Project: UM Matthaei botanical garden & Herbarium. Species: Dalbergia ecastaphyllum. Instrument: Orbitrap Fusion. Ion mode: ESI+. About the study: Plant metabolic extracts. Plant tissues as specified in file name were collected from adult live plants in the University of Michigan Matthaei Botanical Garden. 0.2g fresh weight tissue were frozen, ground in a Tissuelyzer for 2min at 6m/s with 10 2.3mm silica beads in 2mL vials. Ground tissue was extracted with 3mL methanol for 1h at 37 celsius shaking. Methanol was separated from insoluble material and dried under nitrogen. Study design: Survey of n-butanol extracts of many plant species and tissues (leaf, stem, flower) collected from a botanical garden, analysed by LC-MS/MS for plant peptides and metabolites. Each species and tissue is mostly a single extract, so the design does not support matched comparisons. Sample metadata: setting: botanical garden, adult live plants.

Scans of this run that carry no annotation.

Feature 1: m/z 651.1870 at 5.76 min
405.097	999
361.070	594
379.081	561
515.132	260
387.086	249
377.103	176
541.149	156
497.126	143
259.060	121
189.055	99
651.188	77
217.050	64
163.039	51
231.066	50

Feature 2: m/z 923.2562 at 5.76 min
377.102	999
405.097	194
379.082	120
617.147	110
359.091	100
746.225	89
337.018	88
670.555	78
515.129	77
231.064	75
507.111	67
746.109	62
615.128	58
173.045	54

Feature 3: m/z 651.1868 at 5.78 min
405.097	999
379.081	694
361.070	605
515.131	254
387.086	230
497.122	172
377.101	155
541.152	129
189.055	114
259.060	105
431.111	95
231.065	72
163.039	58
363.080	56

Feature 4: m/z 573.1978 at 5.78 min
411.143	999
383.148	528
355.080	448
327.085	320
313.274	89
573.198	80
179.071	72
337.025	58
437.086	57
247.182	55
336.992	44
95.086	40
379.118	39
191.070	37

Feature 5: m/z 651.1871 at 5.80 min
405.097	999
379.081	691
361.070	507
387.085	291
515.135	222
377.101	217
497.123	152
541.147	142
431.112	136
189.055	114
651.181	100
231.065	98
259.060	96
257.081	59

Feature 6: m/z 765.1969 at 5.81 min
765.195	999
493.091	668
629.143	475
655.161	229
519.109	90
235.741	70
396.183	67
184.795	66
84.890	60
402.347	57
62.991	48

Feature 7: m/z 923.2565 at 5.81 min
377.102	999
405.096	114
507.107	110
481.091	97
359.091	97
337.020	96
617.147	92
361.069	84
746.192	78
615.123	75
463.081	71
387.083	67
515.130	66
513.116	65

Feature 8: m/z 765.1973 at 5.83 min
765.198	999
493.091	667
629.144	503
655.159	189
519.107	133
599.713	75
747.581	74
218.038	67
525.203	65
487.872	63
285.927	61

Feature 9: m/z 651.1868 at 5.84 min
405.097	999
379.081	635
361.070	553
515.133	307
387.086	245
377.102	227
259.060	168
497.122	155
189.055	125
541.147	125
651.185	122
431.112	80
269.044	77
231.065	77

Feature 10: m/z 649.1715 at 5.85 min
255.065	999
513.118	785
403.081	227
495.107	223
649.165	112
391.081	56
241.050	39
361.071	35
385.069	33
307.190	33
267.066	28
539.133	23
386.079	20
429.095	20

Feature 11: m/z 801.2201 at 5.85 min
513.118	999
255.065	728
649.171	660
647.154	508
801.209	448
495.108	310
525.117	268
665.166	233
393.096	204
231.065	201
529.153	195
537.120	180
555.126	170
539.134	89

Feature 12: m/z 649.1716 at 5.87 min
255.065	999
513.118	750
403.081	211
495.107	202
455.352	165
649.171	97
437.343	68
241.049	34
361.069	30
385.070	26
141.018	21
539.131	20
473.361	19
391.086	18

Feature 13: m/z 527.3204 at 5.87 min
527.320	999
391.081	114
375.086	20
273.185	19
347.221	18
417.097	18
337.026	17
365.228	16
336.991	10
284.196	10
255.065	10
390.071	9
259.163	9
98.130	8

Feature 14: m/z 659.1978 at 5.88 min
411.143	999
179.070	165
303.134	136
285.123	117
127.039	88
177.054	77
121.100	67
348.993	65
198.927	63
267.278	63
272.731	63
69.915	59
194.228	59
51.005	56

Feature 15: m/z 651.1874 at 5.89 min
405.097	999
379.081	750
361.070	510
515.133	340
497.122	236
377.102	231
387.085	217
541.148	123
259.060	104
231.065	102
375.086	96
651.190	93
391.082	88
431.111	74

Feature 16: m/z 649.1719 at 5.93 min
255.065	999
513.118	719
495.108	222
403.081	215
649.170	142
361.071	53
385.071	43
267.065	32
386.078	27
241.050	27
391.080	24
539.131	15
377.103	14
303.158	13

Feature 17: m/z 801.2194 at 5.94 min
255.065	999
513.118	579
525.117	329
231.065	327
393.097	277
495.107	233
647.153	214
537.118	158
649.169	144
529.156	110
555.127	99
415.080	91
283.060	88
163.039	85

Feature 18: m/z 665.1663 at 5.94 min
255.065	999
525.119	456
513.119	312
415.081	190
495.107	173
393.097	124
231.065	109
537.116	100
123.044	98
283.061	95
647.154	84
255.040	74
337.013	67
337.046	60

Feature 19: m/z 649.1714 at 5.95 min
255.065	999
513.118	736
403.081	248
495.107	215
649.167	125
241.050	36
361.071	32
385.070	31
267.066	25
386.077	25
137.023	16
207.029	16
645.169	16
391.082	15

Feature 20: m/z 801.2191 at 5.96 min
255.065	999
513.118	551
231.066	390
525.118	279
393.099	266
495.108	218
649.170	158
647.157	149
529.148	124
147.044	118
537.118	114
403.081	111
149.060	101
665.161	90

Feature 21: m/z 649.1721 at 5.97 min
255.065	999
513.118	707
495.106	225
403.080	211
649.170	123
337.042	56
361.070	53
391.080	52
337.008	51
385.074	50
377.102	41
86.029	29
272.928	28
69.995	23

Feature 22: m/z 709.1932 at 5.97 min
421.092	999
267.029	667
403.081	531
297.039	470
343.081	447
433.093	446
285.040	359
231.065	348
555.128	219
301.071	181
309.039	135
315.049	130
539.132	113
419.075	86

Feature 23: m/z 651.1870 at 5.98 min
405.097	999
379.081	673
361.070	345
515.136	229
431.112	159
387.087	152
231.064	121
497.123	100
541.148	88
259.060	80
651.183	77
257.081	60
189.055	59
337.038	52

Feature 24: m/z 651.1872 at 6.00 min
405.097	999
379.081	845
361.070	346
515.133	271
431.110	160
497.122	133
387.085	125
231.066	103
651.179	95
189.055	84
336.974	76
217.049	71
259.061	65
375.086	64

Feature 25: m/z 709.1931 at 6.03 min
421.091	999
267.028	721
403.081	639
231.065	431
285.040	416
343.081	408
297.039	405
433.092	394
555.129	225
419.072	216
301.071	167
315.050	166
437.086	150
123.045	134

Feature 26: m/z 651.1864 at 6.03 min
405.097	999
379.081	619
361.070	292
515.136	266
431.112	163
387.086	133
231.065	132
337.021	88
285.075	83
497.123	78
377.103	67
439.354	58
541.143	58
189.054	56

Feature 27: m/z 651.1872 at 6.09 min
405.097	999
379.081	671
361.071	371
515.136	208
387.086	139
431.113	127
541.149	102
231.065	79
651.181	73
189.054	73
336.995	66
497.124	66
257.080	62
285.078	59

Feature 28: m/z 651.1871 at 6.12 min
405.097	999
379.081	560
361.070	234
515.133	202
431.110	176
387.085	136
231.066	105
541.150	99
497.123	79
651.186	62
363.087	59
259.060	58
375.087	54
285.075	53

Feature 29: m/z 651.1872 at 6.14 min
405.097	999
379.081	659
361.070	298
515.133	233
387.086	133
431.112	130
231.065	126
497.123	103
541.150	88
259.060	65
377.099	65
189.055	63
255.067	59
257.081	53

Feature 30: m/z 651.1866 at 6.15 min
405.097	999
379.082	637
361.070	261
515.131	234
431.112	176
387.084	174
497.122	111
189.054	104
541.150	102
231.065	96
651.181	62
377.100	61
363.087	52
259.061	49

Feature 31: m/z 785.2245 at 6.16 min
147.044	999
513.117	694
255.065	579
231.065	402
257.080	365
539.133	230
649.168	209
495.107	151
393.097	136
403.078	129
149.060	89
375.350	83
529.146	74
202.165	51

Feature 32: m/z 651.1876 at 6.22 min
405.097	999
379.081	685
361.071	335
515.132	233
431.109	183
231.066	130
387.086	124
337.009	87
337.044	84
285.076	83
259.060	81
651.181	70
541.149	69
189.054	67

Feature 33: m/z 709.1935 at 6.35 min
421.091	999
231.065	423
433.093	345
267.029	341
297.040	320
403.081	280
555.128	278
285.039	264
315.051	162
343.081	155
367.247	123
309.039	119
163.039	105
301.070	91

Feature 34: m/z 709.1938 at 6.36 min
421.092	999
433.093	509
267.029	451
403.081	436
297.040	366
231.065	327
285.039	301
555.130	261
343.081	175
337.049	150
367.251	147
315.050	141
419.075	139
573.141	136

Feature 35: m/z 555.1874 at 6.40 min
555.189	999
247.181	559
393.133	351
337.054	185
419.076	152
155.011	151
313.273	126
377.136	116
337.019	116
392.127	108
85.029	89
181.020	77
250.082	72
286.280	71

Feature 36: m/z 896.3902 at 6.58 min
298.274	999
734.336	151
558.304	143
280.264	126
261.036	58
747.521	47
74.061	42
316.285	36
95.086	31
109.101	29
473.814	21
152.137	21
90.056	21
429.745	21

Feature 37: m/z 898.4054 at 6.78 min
300.290	999
560.318	173
736.353	158
282.279	105
261.037	75
337.079	66
337.042	66
74.061	60
82.924	36
242.201	30
239.758	29
406.398	29
264.265	28

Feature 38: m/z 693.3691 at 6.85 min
351.253	999
179.142	323
277.218	312
337.041	121
135.117	118
421.092	111
337.073	109
447.109	105
693.376	100
672.312	77
488.099	72
220.829	57
94.898	55

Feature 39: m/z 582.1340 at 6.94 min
481.087	999
279.039	278
425.096	210
261.028	110
407.086	65
347.066	36
541.105	31
365.075	29
170.996	24
245.034	21
499.102	20
337.087	20
185.012	19
329.056	16

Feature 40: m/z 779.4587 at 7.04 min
184.073	999
185.077	134
439.357	90
421.347	38
125.000	19
597.375	16
245.190	12
305.087	12
141.018	11
381.313	11

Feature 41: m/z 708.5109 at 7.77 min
551.328	999
495.266	931
607.391	887
663.453	609
439.202	130
383.140	24
57.071	20
184.073	18
95.086	16
93.071	14
69.071	10

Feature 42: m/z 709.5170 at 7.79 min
608.394	999
552.332	970
496.269	763
664.457	718
495.266	349
551.329	265
607.390	146
440.207	96
439.203	66
109.101	52
95.086	48
663.449	46
81.071	35
437.341	34

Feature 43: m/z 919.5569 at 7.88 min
641.260	999
919.553	511
581.239	470
385.103	326
623.249	290
609.233	250
367.093	223
591.264	174
640.250	167
339.097	162
901.540	157
575.265	122
563.226	113
607.256	112

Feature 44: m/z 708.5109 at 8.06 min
551.329	999
495.266	925
607.391	925
663.453	635
439.203	142
57.071	20
708.508	16
609.398	15
383.136	13
81.070	12
115.087	11
553.336	10

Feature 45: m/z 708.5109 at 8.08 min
551.329	999
495.266	931
607.391	886
663.454	626
439.203	116
57.071	44
89.060	44
133.086	43
708.510	24
277.216	22
95.086	17
177.113	15
383.140	14
87.044	14

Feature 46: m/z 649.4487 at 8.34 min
223.130	999
177.088	927
253.141	629
207.099	504
193.120	351
299.183	94
269.172	83
131.107	58
369.224	47
283.151	44
59.050	38
251.125	29
297.167	20
339.214	19

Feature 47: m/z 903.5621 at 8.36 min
625.266	999
903.557	811
565.245	432
538.257	431
537.250	381
607.254	373
885.550	200
503.244	188
581.276	147
624.256	129
591.261	122
606.246	110
547.234	107
521.257	99
